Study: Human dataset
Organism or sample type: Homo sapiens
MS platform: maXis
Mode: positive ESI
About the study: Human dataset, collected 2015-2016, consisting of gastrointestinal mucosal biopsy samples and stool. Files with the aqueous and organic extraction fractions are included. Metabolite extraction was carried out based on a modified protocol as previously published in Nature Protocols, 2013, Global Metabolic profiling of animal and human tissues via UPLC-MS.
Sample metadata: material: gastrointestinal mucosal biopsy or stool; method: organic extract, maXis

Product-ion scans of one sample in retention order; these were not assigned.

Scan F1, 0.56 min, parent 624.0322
m/z|rel. int.
624.0313|21
622.0287|999
558.0144|37
540.0043|104
477.9867|49
475.9904|23
455.9847|28
393.9693|30

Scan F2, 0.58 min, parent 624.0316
m/z|rel. int.
624.0300|20
622.0283|999
558.0139|34
540.0046|113
477.9872|48
475.9918|30
455.9864|24
393.9690|28

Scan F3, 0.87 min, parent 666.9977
m/z|rel. int.
626.8636|111
623.0287|148
622.0270|999
602.0151|192
558.0106|207
539.9988|191
500.0475|97
477.9774|124
475.9858|110
425.7823|111
327.2080|94
237.9866|91
139.0779|105
125.9925|97

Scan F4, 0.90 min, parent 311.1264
m/z|rel. int.
299.1025|577
281.0932|162
234.0619|263
217.0592|237
216.0542|909
199.0487|194
198.0948|243
198.0435|999
186.0212|268
170.0485|607
159.0615|203
152.0363|506
141.0521|153
114.0911|154

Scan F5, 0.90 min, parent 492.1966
m/z|rel. int.
397.1241|281
379.1121|379
303.1364|466
302.0502|369
301.1424|374
285.1274|663
284.0400|343
283.1319|515
266.0306|221
265.1213|205
208.0647|450
190.0545|999
172.0441|764
170.0489|113

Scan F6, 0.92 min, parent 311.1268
m/z|rel. int.
299.1039|604
281.0934|282
234.0624|290
216.0536|708
206.0696|203
198.0922|620
198.0437|707
188.0582|328
186.0209|328
170.0494|294
159.0615|999
152.0375|310
150.0565|238
114.0911|590

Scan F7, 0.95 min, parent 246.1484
m/z|rel. int.
206.0687|125
199.1150|129
189.0588|65
188.0583|285
171.0486|61
170.0477|489
160.0803|359
152.0382|363
151.0747|999
142.0706|292
136.0731|645
133.0634|114
114.0912|106
96.0812|43

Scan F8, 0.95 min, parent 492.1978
m/z|rel. int.
397.1245|280
379.1130|428
303.1383|636
302.0502|354
301.1417|164
285.1280|543
284.0403|389
283.1320|541
266.0309|209
265.1218|304
208.0645|577
190.0542|981
172.0442|999
170.0480|177

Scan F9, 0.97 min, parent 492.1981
m/z|rel. int.
397.1230|219
379.1138|464
303.1375|548
302.0512|508
301.1436|188
285.1272|566
284.0397|378
283.1320|390
266.0292|267
265.9878|101
265.1216|220
208.0641|475
190.0547|595
172.0436|999

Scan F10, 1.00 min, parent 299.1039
m/z|rel. int.
299.1015|355
265.1235|186
202.9995|186
188.0609|225
188.0230|249
186.0188|172
170.0492|396
167.0066|181
160.0793|195
152.0372|195
151.0747|999
142.0697|295
136.0605|287
114.0906|295

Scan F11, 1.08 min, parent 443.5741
m/z|rel. int.
328.1028|209
327.0977|202
301.1042|661
300.1079|765
299.1047|999
283.0948|578
282.0978|489
281.0944|276
232.0247|372
215.0171|279
214.0157|412
188.0303|191
171.0295|179
170.0236|385

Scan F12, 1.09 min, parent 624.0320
m/z|rel. int.
624.0335|25
622.0289|999
558.0145|49
540.0043|131
477.9874|54
475.9929|25
455.9859|28
393.9710|35

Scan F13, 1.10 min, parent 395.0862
m/z|rel. int.
329.1770|252
327.1580|309
300.0152|185
299.1055|999
298.1012|154
283.1340|158
281.0922|232
206.0269|775
204.0289|166
191.0537|167
188.0143|458
187.0253|219
186.0227|195
136.0743|354

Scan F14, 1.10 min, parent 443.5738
m/z|rel. int.
329.1019|276
301.1047|513
300.1064|999
299.1042|781
283.0930|713
282.0958|538
281.0940|234
232.0249|273
215.0218|229
214.0144|460
189.0387|230
188.0330|284
171.0275|224
170.0256|362

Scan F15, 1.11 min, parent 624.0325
m/z|rel. int.
624.0325|27
622.0285|999
558.0156|42
541.0076|20
540.0051|121
477.9882|55
475.9921|36
455.9863|33
415.9695|24
413.9762|23
393.9696|39
331.9533|21

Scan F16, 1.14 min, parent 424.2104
m/z|rel. int.
329.1371|67
312.1285|46
311.1267|275
283.1315|30
235.0674|24
234.0640|379
217.0565|80
216.0543|999
206.0717|24
199.0466|82
198.0436|979
188.0592|53
170.0486|90
152.0383|51

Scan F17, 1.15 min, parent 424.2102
m/z|rel. int.
329.1349|46
312.1299|39
311.1271|205
283.1352|23
235.0669|45
234.0645|320
218.0566|28
217.0563|75
216.0542|999
199.0454|61
198.0432|879
188.0585|65
170.0480|47
152.0374|67

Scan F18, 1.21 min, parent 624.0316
m/z|rel. int.
624.0316|23
622.0287|999
558.0134|39
540.0047|116
477.9879|51
475.9921|27
455.9863|27
415.9717|25
413.9761|21
393.9688|33

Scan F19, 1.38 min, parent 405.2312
m/z|rel. int.
353.7542|192
287.9503|199
282.3116|194
245.0948|244
219.0600|187
201.1217|369
188.0583|331
179.0201|199
173.1277|999
170.0613|197
159.0889|222
143.1201|187
120.8912|184
114.0934|257

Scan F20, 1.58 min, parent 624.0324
m/z|rel. int.
624.0319|20
622.0288|999
558.0136|44
540.0045|128
477.9882|53
475.9899|38
455.9852|28
415.9713|23
413.9749|20
393.9685|33
331.9513|20

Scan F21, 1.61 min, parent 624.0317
m/z|rel. int.
624.0308|21
622.0289|999
558.0142|39
540.0049|118
477.9879|45
475.9916|30
455.9852|25
393.9688|31

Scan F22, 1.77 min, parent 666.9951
m/z|rel. int.
626.2963|72
623.0275|184
622.0266|999
615.3952|89
602.0265|225
540.0029|236
477.9875|80
395.9673|75
392.9393|71
351.8314|83
235.8784|80
152.0551|109
136.0564|82
125.0993|76

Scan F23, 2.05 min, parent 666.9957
m/z|rel. int.
623.0256|453
622.0273|999
603.0172|131
539.9996|294
477.9958|125
413.9649|136
385.8790|111
360.1988|160
331.9642|133
265.9242|110
253.1196|129
211.9461|144
152.0587|133
129.1038|111

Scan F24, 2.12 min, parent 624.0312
m/z|rel. int.
624.0312|20
622.0287|999
558.0142|38
540.0040|113
477.9863|49
475.9913|27
455.9853|26
415.9704|21
393.9687|34

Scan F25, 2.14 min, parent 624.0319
m/z|rel. int.
624.0325|24
622.0287|999
558.0142|41
540.0044|119
477.9875|51
475.9910|39
455.9847|24
393.9697|32

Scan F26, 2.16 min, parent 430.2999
m/z|rel. int.
319.0720|131
317.2214|169
317.0690|108
295.2274|120
270.1784|137
225.1584|143
210.1442|107
208.1234|108
187.1123|116
176.9761|158
155.0613|125
138.1137|114
130.1063|174
129.1032|999

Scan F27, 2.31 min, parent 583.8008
m/z|rel. int.
477.2716|277
333.1516|277
276.1622|482
261.1475|466
198.0826|999
185.0919|271
171.0765|277
159.0739|277
147.1123|271
141.0627|602
131.0817|252
129.1018|531
129.0620|313
120.0783|354

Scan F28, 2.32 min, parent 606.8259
m/z|rel. int.
606.8254|368
397.1181|348
369.1474|183
315.1952|165
285.1219|218
230.1468|410
229.1147|171
227.1091|158
201.1188|244
200.1460|289
187.1038|999
155.1142|213
136.0713|198
129.1007|615

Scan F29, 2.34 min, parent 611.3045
m/z|rel. int.
536.2031|185
455.2720|165
418.1761|163
313.2099|174
258.1500|195
258.1295|185
256.1575|258
185.1225|213
183.1045|178
182.1221|274
155.1134|230
136.0712|228
129.0978|999
110.0713|156

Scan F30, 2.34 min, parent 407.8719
m/z|rel. int.
384.2468|310
341.2186|219
258.1366|200
221.0852|327
186.1163|178
170.1329|204
157.1293|247
155.1104|270
147.1055|289
136.0976|247
136.0703|999
130.0812|264
129.0966|290
127.0813|184

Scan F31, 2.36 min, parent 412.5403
m/z|rel. int.
384.2437|209
336.1010|197
279.0832|211
276.1406|163
258.1316|437
240.1237|146
193.0883|492
187.0977|421
185.1181|172
155.1102|312
136.0698|999
130.0812|190
129.0964|443
119.0452|160

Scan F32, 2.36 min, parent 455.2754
m/z|rel. int.
279.0829|295
241.1087|216
209.0916|198
201.0799|185
195.0998|241
193.0900|282
185.1200|301
175.1150|197
157.1259|486
156.0687|229
136.0708|999
129.0969|344
115.0811|212
110.0628|306

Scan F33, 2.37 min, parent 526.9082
m/z|rel. int.
444.2208|575
298.1262|558
258.1286|303
241.0719|337
230.1405|982
230.0681|387
193.0850|293
187.1010|366
185.0455|301
170.0881|351
169.0892|761
157.1291|391
136.0688|522
129.0955|999

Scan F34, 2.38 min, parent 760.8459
m/z|rel. int.
612.3059|236
545.7708|168
541.2714|175
479.2353|164
444.2227|333
413.1450|542
360.1209|229
342.1120|999
259.0773|260
241.0695|297
240.1223|470
213.0766|261
169.0877|435
141.0946|168

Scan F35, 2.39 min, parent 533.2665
m/z|rel. int.
426.2111|235
398.2185|196
331.1427|405
313.1338|501
258.1360|179
244.1158|524
216.1222|257
213.1131|324
201.1141|665
187.0977|207
173.1204|999
145.0554|335
129.0962|286
117.0596|179

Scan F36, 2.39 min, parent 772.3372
m/z|rel. int.
772.3399|721
557.2650|449
444.2221|648
432.1626|574
414.1511|376
413.1450|855
360.1238|483
342.1107|999
316.0970|379
259.0778|770
258.0940|458
241.0691|596
240.1229|562
169.0860|745

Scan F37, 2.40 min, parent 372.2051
m/z|rel. int.
358.1649|249
272.1209|287
225.1620|210
222.1141|279
193.0859|235
186.1147|326
185.1167|245
183.1121|243
175.1134|366
170.1077|273
170.0485|229
143.1122|267
141.0953|390
129.0962|999

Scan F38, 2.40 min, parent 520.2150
m/z|rel. int.
276.1575|587
259.1317|398
244.1529|321
216.0875|476
214.0694|277
200.1312|418
198.0781|765
159.0686|514
157.0942|387
141.0591|524
129.0960|999
120.0743|482
117.0591|277
113.0659|291

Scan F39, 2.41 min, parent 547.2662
m/z|rel. int.
464.1740|142
393.1277|181
336.1119|173
276.1480|170
258.1388|220
256.1602|177
200.0983|113
193.0901|136
186.1271|215
185.1236|400
169.0915|134
157.1295|999
143.0791|148
136.0722|424

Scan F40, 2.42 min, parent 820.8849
m/z|rel. int.
640.3459|396
605.8068|169
472.2663|412
414.1602|184
413.1560|425
360.1312|236
343.1236|215
342.1198|999
324.1128|215
298.1313|439
259.0851|216
241.0761|296
195.0693|188
169.0921|257

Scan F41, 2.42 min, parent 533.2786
m/z|rel. int.
416.2395|143
398.2285|135
331.1535|325
327.1579|224
313.1429|426
244.1234|460
226.1126|150
216.1292|131
213.1189|145
203.1336|140
201.1178|452
187.1033|212
173.1245|999
145.0574|194

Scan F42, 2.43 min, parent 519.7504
m/z|rel. int.
515.2789|107
361.1389|143
287.1276|115
276.1642|345
232.0874|158
216.0906|189
198.0822|887
173.1228|140
159.0721|337
141.0629|462
131.0785|123
129.0990|999
129.0590|114
120.0783|175

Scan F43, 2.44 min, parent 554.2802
m/z|rel. int.
407.1487|165
336.1123|245
279.0942|142
276.1516|154
258.1410|195
256.1623|402
221.0898|155
193.0949|198
186.1273|126
185.1263|849
157.1317|999
143.0799|218
136.0738|340
129.1003|225

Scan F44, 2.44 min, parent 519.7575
m/z|rel. int.
374.2351|173
276.1661|308
259.1359|176
232.0892|266
216.0946|280
198.0845|855
180.0743|177
159.0742|364
141.0645|602
133.0605|178
131.0799|292
129.1007|999
120.0794|290
113.0695|210

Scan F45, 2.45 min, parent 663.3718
m/z|rel. int.
663.3682|256
602.0074|187
493.2955|181
492.2989|150
456.2860|448
343.1591|146
230.1467|217
230.0740|999
213.0478|215
202.0804|201
186.0836|175
175.1160|214
143.0433|211
129.0988|248

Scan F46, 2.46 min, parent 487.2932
m/z|rel. int.
343.1856|499
275.1986|300
272.1518|999
201.1195|756
200.1304|247
197.1241|288
185.1276|423
173.1237|521
145.0607|293
136.0700|278
130.1038|307
129.1000|912
117.0642|363
110.0693|557

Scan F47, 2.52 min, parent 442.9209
m/z|rel. int.
441.2404|351
345.1890|178
344.1881|999
330.1627|200
327.1633|125
316.1944|139
248.1573|357
217.0790|551
215.1360|140
207.1260|127
189.0841|365
147.1106|211
141.0998|125
129.1011|294

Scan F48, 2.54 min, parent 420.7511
m/z|rel. int.
397.1972|280
369.2000|136
300.1462|169
285.1183|174
284.1152|999
256.1216|278
218.1434|349
199.1746|360
187.0658|212
155.0771|891
147.1085|307
130.0833|207
129.0989|284
127.0845|183

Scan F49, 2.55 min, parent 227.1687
m/z|rel. int.
167.0410|114
167.0139|63
166.0443|130
145.9288|66
144.9173|80
137.9841|79
131.0660|96
115.0898|132
115.0531|63
114.0881|999
108.0378|74
100.9357|66
97.9664|121
96.0760|65

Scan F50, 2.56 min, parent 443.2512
m/z|rel. int.
303.1358|288
259.1007|235
243.1249|228
235.1152|268
217.0777|236
215.1335|244
212.0968|233
202.0775|355
171.0237|251
147.1063|459
143.1135|272
129.0995|999
120.0778|335
114.0870|284

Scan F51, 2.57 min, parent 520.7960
m/z|rel. int.
498.2823|253
414.1973|177
413.1968|617
395.1851|190
330.1586|438
316.1440|154
284.1559|387
248.1559|313
217.0778|575
197.1246|557
169.1307|597
155.0794|761
147.1113|193
127.0853|999

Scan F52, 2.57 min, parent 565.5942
m/z|rel. int.
344.1211|180
262.1342|206
244.1233|237
240.1293|241
226.1140|393
215.1356|296
213.0835|301
201.0838|152
197.1261|158
185.0891|159
147.1103|356
129.1005|999
120.0794|194
104.0514|149

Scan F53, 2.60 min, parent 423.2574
m/z|rel. int.
402.2663|228
343.1962|206
272.1588|651
260.1964|262
226.1167|238
201.1225|911
187.1063|195
185.1264|206
173.1279|999
157.1322|156
147.1128|410
145.0620|212
130.0861|280
129.1017|612

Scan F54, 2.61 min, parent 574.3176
m/z|rel. int.
354.1756|401
327.1673|424
313.1633|748
285.1521|436
268.1302|468
243.1337|598
240.1335|571
215.1371|999
201.1211|379
181.0834|545
173.1266|656
172.0731|667
171.1119|440
144.0752|519

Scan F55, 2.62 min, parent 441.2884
m/z|rel. int.
299.1667|331
284.1919|249
245.1646|138
244.1613|999
242.1460|179
226.1520|125
200.0994|349
182.0900|123
172.1057|167
171.1098|364
147.1105|229
143.1155|216
131.1166|176
129.1007|129

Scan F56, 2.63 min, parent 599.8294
m/z|rel. int.
510.2456|545
413.1944|584
381.2055|391
330.1588|488
284.1545|473
244.1616|425
242.1138|405
233.1488|695
217.0787|608
187.1055|405
155.0793|700
141.0643|398
129.1005|717
127.0844|999

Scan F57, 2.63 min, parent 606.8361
m/z|rel. int.
492.2862|864
381.2054|673
358.2009|664
330.1592|927
294.1740|623
284.1541|576
248.1560|871
233.1445|836
217.0789|999
169.1297|739
155.0791|918
129.1003|748
127.0843|642
102.0539|783

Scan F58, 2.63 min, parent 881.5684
m/z|rel. int.
881.5668|999
638.4078|182
610.4095|108
525.3286|237
497.3372|105
426.2639|100
413.2480|136
412.2491|240
357.2420|111
313.1813|379
299.1685|100
284.1956|114
244.1607|217
242.1446|226

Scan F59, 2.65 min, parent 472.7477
m/z|rel. int.
429.2427|385
428.2402|999
411.2150|229
242.1366|391
232.1289|235
231.1021|291
215.1019|212
197.1195|262
175.1107|427
169.1253|760
158.0852|241
143.1124|456
120.0762|283
101.0666|187

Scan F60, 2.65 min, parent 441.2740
m/z|rel. int.
299.1553|558
284.1813|247
281.1463|267
244.1537|999
242.1343|272
200.0928|387
199.1693|330
171.1046|560
147.1066|395
136.0695|236
131.1125|328
130.0798|367
129.0966|290
110.0677|272

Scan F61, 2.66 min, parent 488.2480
m/z|rel. int.
484.2432|111
309.1442|110
243.1252|248
242.1384|403
229.1068|155
201.1132|999
197.1173|176
183.1029|116
173.1185|125
157.1242|123
152.1404|156
136.0715|109
132.0934|138
129.0969|296

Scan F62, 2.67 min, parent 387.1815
m/z|rel. int.
387.1801|391
357.1332|114
255.1077|999
223.0844|111
195.0886|125
183.0530|479
181.0761|125
173.1161|168
138.0571|113
136.0733|171
129.0941|129
123.0365|163
114.0829|118
110.0668|129

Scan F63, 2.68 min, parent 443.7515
m/z|rel. int.
343.1785|405
272.1488|608
260.1861|373
240.1212|397
226.1073|329
201.1139|999
185.1194|386
173.1202|765
172.0639|747
147.1066|522
144.0700|358
143.0750|477
130.0821|516
129.0977|472

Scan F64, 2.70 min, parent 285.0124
m/z|rel. int.
158.0024|33
157.0090|46
156.0068|817
132.0095|37
130.0124|118
109.0445|70
108.0415|999
92.0470|149

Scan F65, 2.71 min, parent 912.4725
m/z|rel. int.
912.4722|999
794.4202|297
793.4182|569
681.3408|234
680.3380|658
652.3438|196
626.9302|251
624.9275|270
567.2576|395
351.1912|365
323.1971|279
294.1715|300
252.1260|521
155.0763|651

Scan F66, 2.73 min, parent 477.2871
m/z|rel. int.
397.1912|297
369.1970|141
331.2206|146
300.1434|136
285.1157|156
284.1126|965
256.1193|178
227.1664|440
218.1418|205
200.1749|129
199.1730|999
155.0756|614
147.1071|154
129.0975|145

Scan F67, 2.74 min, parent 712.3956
m/z|rel. int.
487.2388|176
486.2356|999
397.1921|538
369.1977|215
287.0084|156
285.1190|160
285.0070|185
284.1124|857
256.1180|197
215.1286|188
203.1292|170
187.1388|196
155.0743|272
120.0768|200

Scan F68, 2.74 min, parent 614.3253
m/z|rel. int.
330.1446|260
329.1443|999
325.1484|100
313.1484|217
311.1338|97
285.0102|188
255.1098|325
197.0717|202
187.1004|98
183.0556|164
156.0034|233
137.0516|170
129.0959|103
120.0766|124

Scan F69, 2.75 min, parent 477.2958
m/z|rel. int.
468.2338|131
397.1996|379
369.2054|168
285.1219|249
284.1176|855
256.1222|244
227.1711|380
218.1450|358
199.1766|999
155.0784|742
147.1096|210
130.0830|152
129.1016|208
127.0839|194

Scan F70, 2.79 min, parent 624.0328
m/z|rel. int.
624.0333|23
622.0284|999
558.0142|38
540.0042|126
477.9877|45
475.9922|30
413.9747|27
393.9686|37
331.9522|21

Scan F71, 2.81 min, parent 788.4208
m/z|rel. int.
788.4199|311
518.2728|288
517.2704|777
489.2755|305
472.2484|278
419.2223|497
370.2025|509
299.1679|228
276.1301|234
272.1572|999
259.1716|228
242.1474|541
197.1259|293
169.1318|232

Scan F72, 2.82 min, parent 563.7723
m/z|rel. int.
434.1875|177
401.1624|201
362.1701|191
329.1496|227
281.1718|160
279.1191|173
235.1059|231
230.0777|209
207.1102|999
202.0814|163
197.1280|171
158.0900|199
129.1014|262
120.0811|421

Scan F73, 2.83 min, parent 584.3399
m/z|rel. int.
397.1964|142
353.1739|156
284.1182|526
243.1246|133
225.1186|180
218.1439|507
216.1362|143
215.1340|999
197.1247|630
155.0796|253
147.1103|216
130.0838|159
129.1006|142
129.0633|168

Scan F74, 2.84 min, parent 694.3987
m/z|rel. int.
532.2825|209
531.7867|255
430.2347|247
387.1885|502
330.1441|253
329.1873|326
329.1489|682
326.2383|371
229.1496|199
227.0993|323
213.1556|999
199.1030|471
185.1596|917
129.1008|641

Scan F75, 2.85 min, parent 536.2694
m/z|rel. int.
446.2550|460
293.1295|528
260.0995|298
245.0690|394
229.1478|999
206.0943|394
203.1120|355
201.1136|349
181.0943|307
177.1087|292
173.1246|423
133.0833|712
129.0988|355
127.0846|525

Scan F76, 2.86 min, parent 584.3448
m/z|rel. int.
582.8156|623
582.3153|999
517.2936|173
397.2025|169
284.1231|278
219.1437|163
215.1369|641
200.1409|223
198.1297|180
197.1248|339
147.1106|380
130.0852|183
129.1006|237
101.0712|182

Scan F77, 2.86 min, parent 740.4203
m/z|rel. int.
641.3485|325
459.2544|386
453.2392|506
415.1873|434
413.2275|395
397.1761|301
299.1667|716
255.1479|299
245.1287|530
230.1095|537
217.1727|301
212.1010|999
200.1007|297
172.1111|375

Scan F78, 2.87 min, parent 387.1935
m/z|rel. int.
387.1955|611
385.2132|188
255.1161|999
253.1352|109
211.0627|122
195.1004|154
183.0597|524
182.0553|116
181.0811|184
174.0711|111
133.9720|141
133.1015|117
123.0391|136
120.0783|129

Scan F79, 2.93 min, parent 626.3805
m/z|rel. int.
624.0363|488
623.0347|999
622.0284|104
542.0140|48
541.0621|35
541.0117|153
540.0121|46
478.9930|93
457.9847|33
456.9852|49
311.0938|33
269.9403|40
255.1196|45
133.0878|35

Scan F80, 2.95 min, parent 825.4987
m/z|rel. int.
825.5088|410
487.2542|417
486.2520|999
409.1881|235
397.2010|427
340.2565|225
284.1219|544
243.1275|286
228.1368|228
227.1735|617
209.1100|243
199.1749|225
157.1317|243
136.0743|283

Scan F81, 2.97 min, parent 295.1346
m/z|rel. int.
295.1310|200
237.0974|202
235.1155|280
229.0643|145
223.1201|186
221.0090|226
181.0713|177
165.0807|186
159.0014|162
137.0875|213
133.0577|999
123.0730|164
123.0338|230
97.0588|240

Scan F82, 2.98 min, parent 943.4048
m/z|rel. int.
626.2651|245
608.2557|318
513.1848|206
495.1786|264
479.2039|310
465.2097|503
462.1995|220
461.1961|429
348.1143|250
330.1623|462
318.1475|999
300.1401|322
279.0982|531
251.1049|275

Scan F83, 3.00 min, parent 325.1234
m/z|rel. int.
325.1232|301
323.1421|144
307.1173|130
237.0037|126
223.0420|139
207.0744|136
197.0563|194
193.0602|999
184.0464|139
183.0400|493
172.0271|248
165.0322|175
123.0271|128
114.0792|195

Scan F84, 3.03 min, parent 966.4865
m/z|rel. int.
727.3311|273
726.3336|630
627.2777|358
570.2626|315
513.2442|324
385.2005|513
357.2107|689
314.1731|348
297.1642|278
296.1656|819
286.1427|328
244.1391|999
201.1017|472
173.1084|299

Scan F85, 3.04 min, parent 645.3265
m/z|rel. int.
643.2789|403
325.1504|570
314.1133|275
297.1238|266
244.1378|750
212.0814|526
201.1004|359
200.0814|415
188.0820|294
177.0920|468
146.0763|279
144.0615|461
133.0715|999
102.0574|437

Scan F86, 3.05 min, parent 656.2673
m/z|rel. int.
237.0939|142
210.1048|158
203.0725|209
188.0895|318
177.1008|499
175.0781|190
166.0782|232
146.0847|184
144.0684|404
133.0778|999
124.0732|266
122.0586|136
120.0745|183
102.0613|446

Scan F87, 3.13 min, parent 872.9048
m/z|rel. int.
793.3758|170
564.3060|172
451.2232|175
373.1856|373
345.1903|514
304.1567|128
302.1479|146
260.1024|999
246.0859|135
203.0816|483
175.1163|200
175.0879|319
143.1163|323
127.0859|189

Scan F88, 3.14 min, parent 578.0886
m/z|rel. int.
221.1378|283
184.0700|182
177.1099|791
175.0894|178
155.0947|230
152.0580|231
146.0885|314
144.0738|233
133.0830|999
131.0681|205
124.0782|526
120.0766|205
115.0747|178
102.0674|538

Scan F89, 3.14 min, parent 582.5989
m/z|rel. int.
564.3055|245
311.1361|322
293.1309|286
287.1263|259
260.1007|275
184.0703|894
177.1084|501
146.0918|515
144.0776|459
133.0845|999
127.0849|355
124.0795|413
120.0796|628
102.0663|394

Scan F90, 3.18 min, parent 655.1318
m/z|rel. int.
254.1395|103
221.1360|114
188.1012|125
177.1092|630
168.1028|94
166.0881|145
155.0965|249
146.0915|212
144.0739|174
133.0839|999
131.0673|71
124.0791|402
113.0577|76
102.0667|478

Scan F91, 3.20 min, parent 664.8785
m/z|rel. int.
221.1362|191
188.0997|143
177.1095|508
175.0902|77
168.1044|91
166.0851|164
155.0955|162
146.0905|130
144.0750|232
134.0876|116
133.0835|999
124.0789|400
117.0894|99
102.0662|429
